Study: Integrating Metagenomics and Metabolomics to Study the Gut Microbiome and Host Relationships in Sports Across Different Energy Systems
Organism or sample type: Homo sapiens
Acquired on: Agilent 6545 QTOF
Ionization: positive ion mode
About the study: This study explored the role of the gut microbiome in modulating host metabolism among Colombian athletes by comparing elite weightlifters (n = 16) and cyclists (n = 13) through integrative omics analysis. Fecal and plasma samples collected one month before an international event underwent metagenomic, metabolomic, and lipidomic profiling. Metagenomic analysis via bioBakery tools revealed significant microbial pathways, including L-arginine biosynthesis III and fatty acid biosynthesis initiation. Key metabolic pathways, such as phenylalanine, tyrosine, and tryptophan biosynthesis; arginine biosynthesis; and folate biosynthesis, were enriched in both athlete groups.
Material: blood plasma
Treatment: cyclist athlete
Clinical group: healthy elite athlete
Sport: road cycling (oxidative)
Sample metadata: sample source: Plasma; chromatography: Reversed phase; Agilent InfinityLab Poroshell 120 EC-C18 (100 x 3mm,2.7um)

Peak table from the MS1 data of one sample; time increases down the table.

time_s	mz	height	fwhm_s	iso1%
802	281.052	2.0e3	5	-
802	165.054	1.6e3	11	-
802	114.091	1.4e3	62	-
802	102.954	1.3e3	13	-
802	461.325	1.2e3	9	-
803	158.154	1.5e3	45	-
803	687.545	1.3e3	25	-
803	121.039	1.2e3	11	-
803	888.522	1.1e3	16	-
804	285.243	3.2e3	4	-
804	486.380	2.8e3	6	-
804	419.316	1.8e3	9	-
804	117.935	1.6e3	11	-
804	771.638	1.1e3	9	-
804	865.489	1.1e3	15	-
805	376.319	3.2e3	4	-
805	529.372	1.9e3	6	-
805	529.351	1.7e3	6	-
805	788.667	1.7e3	7	-
806	776.573	1.8e3	19	-
806	57.070	1.8e3	24	-
806	762.644	1.6e3	8	-
806	858.494	1.4e3	26	83
806	489.356	1.3e3	13	-
806	71.930	1.1e3	5	-
806	149.046	1.1e3	26	-
806	703.624	1.0e3	19	-
807	769.557	1.7e3	17	-
807	115.964	1.3e3	27	-
807	75.954	1.2e3	65	-
807	59.930	1.2e3	10	-
807	921.451	1.1e3	17	-
808	406.330	2.5e3	44	-
808	910.519	1.3e3	29	-
808	862.572	1.0e3	6	-
808	744.552	1.2e3	7	-
808	948.479	1.2e3	26	-
808	628.374	1.0e3	23	-
809	468.442	4.7e3	6	-
809	503.335	2.4e3	8	-
